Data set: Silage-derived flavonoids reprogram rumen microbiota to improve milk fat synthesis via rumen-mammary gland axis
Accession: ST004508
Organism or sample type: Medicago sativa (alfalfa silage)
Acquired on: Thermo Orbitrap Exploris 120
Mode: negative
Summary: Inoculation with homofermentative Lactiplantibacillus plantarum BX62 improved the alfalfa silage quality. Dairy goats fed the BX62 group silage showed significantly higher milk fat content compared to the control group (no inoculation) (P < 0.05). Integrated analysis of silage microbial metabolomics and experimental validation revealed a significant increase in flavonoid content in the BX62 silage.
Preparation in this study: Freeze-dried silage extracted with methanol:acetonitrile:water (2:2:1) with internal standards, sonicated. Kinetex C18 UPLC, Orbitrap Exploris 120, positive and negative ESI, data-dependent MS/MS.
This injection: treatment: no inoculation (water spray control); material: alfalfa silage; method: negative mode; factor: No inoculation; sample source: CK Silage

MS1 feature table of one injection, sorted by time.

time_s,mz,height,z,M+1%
309,579.2823,1.6e6,1,32
309,714.4080,1.5e6,1,60
309,476.2502,1.3e6,-,-
309,575.9529,1.3e6,-,-
309,340.2839,1.2e6,-,-
309,491.2555,4.7e6,2,63
309,334.2374,4.2e6,1,18
309,114.1691,3.6e6,-,-
309,134.8940,3.1e6,-,-
309,406.2578,2.6e6,1,25
309,1075.7066,2.5e6,1,64
309,337.1641,1.7e6,-,-
309,859.5277,1.7e6,-,-
309,577.9498,1.5e6,-,-
309,463.2964,1.4e6,-,-
309,1129.5380,1.3e6,-,-
309,579.9475,1.1e6,-,-
310,758.4356,5.5e6,1,46
310,81.7115,4.5e6,-,-
310,698.4117,3.4e6,1,60
310,389.2893,3.3e6,-,-
310,439.2795,2.5e6,1,36
310,81.8220,2.4e6,-,-
310,611.9110,1.7e6,-,-
310,1010.5881,1.6e6,1,67
310,858.3968,1.5e6,1,62
310,785.4035,1.5e6,-,-
310,983.5158,1.5e6,1,54
310,84.6022,1.4e6,-,-
310,599.8921,1.4e6,-,-
310,613.9083,1.2e6,-,-
310,81.9334,1.2e6,-,-
310,609.9144,1.1e6,-,-
310,631.8566,9.4e5,-,-
310,788.4479,9.3e5,-,-
310,412.2604,5.6e6,1,25
310,445.2213,4.4e6,1,28
310,421.2245,2.1e6,1,24
310,365.2809,1.9e6,1,23
310,267.0897,1.1e6,-,-
310,527.3494,9.6e5,-,-
311,391.2603,3.7e6,1,22
311,978.6535,3.6e6,1,66
311,767.5917,3.2e6,1,54
311,584.8924,2.5e6,-,-
311,1089.7215,2.3e6,1,84
311,570.8767,2.1e6,-,-
311,552.9281,1.5e6,-,-
311,854.4769,1.4e6,1,40
311,582.8957,1.4e6,-,-
311,548.9348,1.3e6,-,-
311,620.4634,1.2e6,1,45
311,609.5070,1.1e6,-,-
311,604.8372,1.1e6,-,-
311,588.8867,1.1e6,-,-
311,598.9077,1.0e6,-,-
311,533.4557,1.0e6,-,-
311,1076.7842,3.1e6,1,62
311,550.9315,1.6e6,-,-
311,620.8503,1.4e6,-,-
311,446.3257,1.3e6,-,-
311,635.5234,1.1e6,-,-
311,769.5684,1.0e6,1,61
311,722.5016,9.9e5,-,-
311,516.9701,9.3e5,-,-
311,313.1631,9.3e5,-,-
312,473.3099,3.1e6,1,29
312,379.1566,2.5e6,1,28
312,476.2763,2.3e6,1,26
312,686.5325,2.3e6,1,45
312,586.8892,1.9e6,-,-
312,694.4517,1.4e6,-,-
312,490.2251,1.1e6,1,50
312,606.8351,1.0e6,-,-
312,378.2632,6.8e6,1,24
312,853.4741,2.9e6,-,-
312,702.4744,1.9e6,1,32
312,301.1196,1.7e6,-,-
312,283.0668,1.7e6,-,-
312,618.8530,1.4e6,-,-
312,353.1988,1.1e6,-,-
312,648.5188,1.1e6,-,-
312,847.5610,9.9e5,-,-
312,1067.5141,4.6e6,1,71
312,331.2029,1.8e6,-,-
312,596.2491,1.6e6,-,-
313,632.8682,9.1e5,-,-
313,369.2992,3.2e6,1,24
313,569.2303,2.9e6,1,42
313,600.9047,1.1e6,-,-
313,645.8724,1.0e6,-,-
313,622.8469,9.6e5,-,-
314,293.1877,2.7e6,1,13
314,521.4556,2.1e6,1,35
314,363.2655,1.3e6,-,-
314,533.2535,5.1e6,1,34
315,766.5208,2.8e6,-,-
315,373.1674,2.3e6,1,21
315,688.5601,1.8e6,1,44
315,794.4134,1.2e6,1,49
315,650.4252,1.0e6,1,38
315,634.8649,9.2e5,-,-
315,533.4557,1.2e6,-,-
316,623.4070,2.4e6,1,37
316,340.2840,1.5e6,1,20
316,353.3409,1.3e6,-,-
316,267.2318,7.3e6,1,16
316,863.3748,2.4e6,1,70
316,507.4400,2.2e6,1,38
316,297.0458,2.0e6,1,20
316,223.0276,1.9e6,-,-
316,587.4296,1.6e6,1,45
316,767.5235,1.4e6,1,72
316,165.0401,2.5e6,-,-
316,71.9037,2.3e6,-,-
316,71.7929,1.8e6,-,-
316,239.0587,1.8e6,-,-
316,699.1834,1.5e6,1,60
316,74.6839,1.4e6,-,-
316,91.0216,1.0e6,-,-
316,72.0148,9.7e5,-,-
317,427.1778,1.5e6,1,25
317,515.3491,1.5e6,1,31
318,626.4534,9.6e5,1,57
318,414.2759,2.3e6,-,-
318,441.2954,1.5e6,1,27
318,293.2473,1.1e6,-,-
319,378.2996,3.8e6,1,27
319,748.4737,1.0e6,1,43
319,487.2796,4.5e6,1,30
319,460.2606,4.5e6,1,31
319,524.2087,9.4e5,1,52
320,455.3110,5.7e6,1,28
320,662.4524,1.1e6,1,45
320,334.2221,7.2e6,1,20
320,363.2656,1.2e6,-,-
320,371.1514,2.8e6,1,25
320,365.1952,1.8e6,1,21
320,650.5339,1.5e6,1,39
320,631.0761,9.2e5,-,-
321,696.5181,5.4e6,1,46
321,529.4453,1.9e6,1,51
321,1153.5379,1.6e6,1,56
321,1078.8002,1.5e6,1,64
321,424.2517,1.2e6,-,-
321,391.2505,1.1e6,-,-
321,567.4609,9.6e5,-,-
321,741.4687,9.1e5,-,-
321,985.7422,3.5e6,1,66
321,225.2213,3.4e6,1,20
321,983.7277,3.2e6,1,50
321,285.0392,3.0e6,1,20
321,621.4705,2.6e6,1,38
321,965.6808,1.9e6,1,66
321,807.5270,9.5e5,1,49
322,291.2084,4.9e6,1,15
322,355.1565,4.5e6,1,25
322,943.6961,3.7e6,1,55
322,349.2366,3.4e6,1,23
322,967.6964,3.3e6,1,60
322,941.6812,2.1e6,1,65
322,301.0342,2.0e6,1,20
322,655.3468,1.7e6,1,30
322,743.4838,1.3e6,1,59
322,707.4609,1.3e6,1,54
322,465.3046,1.3e6,-,-
322,971.7277,1.0e6,1,62
322,933.7127,1.0e6,1,62
322,931.6979,1.0e6,1,71
322,741.5396,9.7e5,1,62
322,695.4630,6.3e6,1,43
322,709.4782,5.3e6,1,37
322,76.1652,5.2e6,-,-
322,699.4936,5.2e6,1,44
322,661.4785,4.6e6,1,37
322,659.4630,4.2e6,1,40
322,669.4474,4.0e6,1,34
322,693.4471,3.5e6,-,-
322,401.1985,2.9e6,-,-
322,90.6117,2.5e6,-,-
322,82.8343,2.3e6,-,-
322,76.2767,2.1e6,-,-
322,955.6966,2.1e6,1,50
322,847.5569,2.0e6,-,-
322,733.4996,1.8e6,1,39
322,376.2145,1.8e6,-,-
322,759.5151,1.7e6,1,53
322,387.2733,1.4e6,1,28
322,773.5302,1.4e6,1,49
322,739.5253,1.4e6,1,45
322,597.4181,1.1e6,-,-
322,297.2421,4.1e6,1,21
322,395.2189,3.9e6,1,20
322,433.2342,2.7e6,1,21
322,380.2787,2.3e6,1,24
322,569.4769,2.1e6,1,47
322,698.4818,1.6e6,-,-
322,833.5437,1.4e6,1,55
322,822.5338,1.3e6,1,27
322,673.4760,1.2e6,1,36
